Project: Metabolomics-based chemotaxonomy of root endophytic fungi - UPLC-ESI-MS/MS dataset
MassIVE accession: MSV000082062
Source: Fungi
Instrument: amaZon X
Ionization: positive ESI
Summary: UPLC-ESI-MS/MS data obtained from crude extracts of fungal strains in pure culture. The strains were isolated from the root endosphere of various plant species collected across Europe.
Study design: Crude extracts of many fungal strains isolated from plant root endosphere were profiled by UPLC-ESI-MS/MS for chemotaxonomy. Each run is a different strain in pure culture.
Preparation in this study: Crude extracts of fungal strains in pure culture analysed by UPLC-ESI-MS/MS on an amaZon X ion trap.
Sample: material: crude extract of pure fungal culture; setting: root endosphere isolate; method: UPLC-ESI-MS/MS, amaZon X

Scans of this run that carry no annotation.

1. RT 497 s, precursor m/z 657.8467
639.316:100
640.334:89
511.206:39
622.272:22
531.151:21
529.147:19
514.029:18
530.893:17
621.258:17
324.985:16
641.325:16
425.978:16
375.036:15
623.208:15

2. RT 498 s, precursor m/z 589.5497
572.244:100
544.264:84
461.099:69
545.172:59
442.974:39
462.130:36
573.211:28
329.976:26
444.201:21
362.995:20
370.959:17
443.158:14
375.945:13
571.153:11

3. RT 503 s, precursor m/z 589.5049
572.167:100
544.091:73
461.234:62
461.010:58
545.304:55
334.931:51
442.069:49
527.116:48
573.116:44
350.959:41
304.084:41
403.892:34
571.397:34
375.177:30

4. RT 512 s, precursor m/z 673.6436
655.320:100
517.040:81
656.266:52
518.076:23
657.376:21
658.297:20
609.383:16
621.432:16
501.137:13
444.178:13
656.397:13
503.001:10
424.053:10
503.990:10

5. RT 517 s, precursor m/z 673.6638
656.309:100
517.089:88
655.303:58
657.236:53
442.001:36
518.105:30
638.226:18
299.073:18
654.209:17
408.143:16
654.407:15
530.367:12
570.199:12
373.053:11

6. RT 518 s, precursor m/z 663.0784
603.091:100
342.904:47
604.081:29
531.052:14
462.947:14
644.305:12
643.283:10
645.374:9
288.951:8
515.153:8
532.004:8
298.890:8
505.190:7
564.098:7

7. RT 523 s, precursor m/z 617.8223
600.254:100
261.100:77
601.248:46
599.198:43
386.108:42
231.994:34
471.196:28
317.127:23
213.934:22
282.896:15
215.031:15
335.007:14
358.050:14
262.116:12

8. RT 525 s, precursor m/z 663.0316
288.876:100
602.972:36
645.337:32
644.245:30
643.264:30
342.915:25
603.213:23
262.962:15
531.048:13
617.256:12
350.945:12
551.101:12
515.304:11
289.905:11

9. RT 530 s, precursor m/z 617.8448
600.253:100
599.178:90
572.446:77
601.229:71
318.234:70
537.210:60
197.022:53
478.928:51
260.980:49
573.338:40
438.022:38
598.149:38
247.928:37
590.198:36

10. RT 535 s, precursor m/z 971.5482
288.946:100
953.450:89
954.584:87
633.375:66
677.302:65
951.496:60
678.454:33
952.417:31
545.038:31
660.304:31
480.973:31
634.293:28
659.316:27
565.002:27

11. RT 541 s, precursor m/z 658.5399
640.274:100
641.272:31
214.028:29
427.065:15
445.010:9
624.248:5
196.036:5
642.257:4
214.999:4
426.759:3
186.000:3
428.084:2
639.648:2

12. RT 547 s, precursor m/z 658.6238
640.274:100
214.016:29
641.271:26
427.052:23
444.888:15
642.319:14
639.393:12
639.883:8
428.025:8
622.306:7
542.129:7
639.077:7
624.246:6
196.130:6
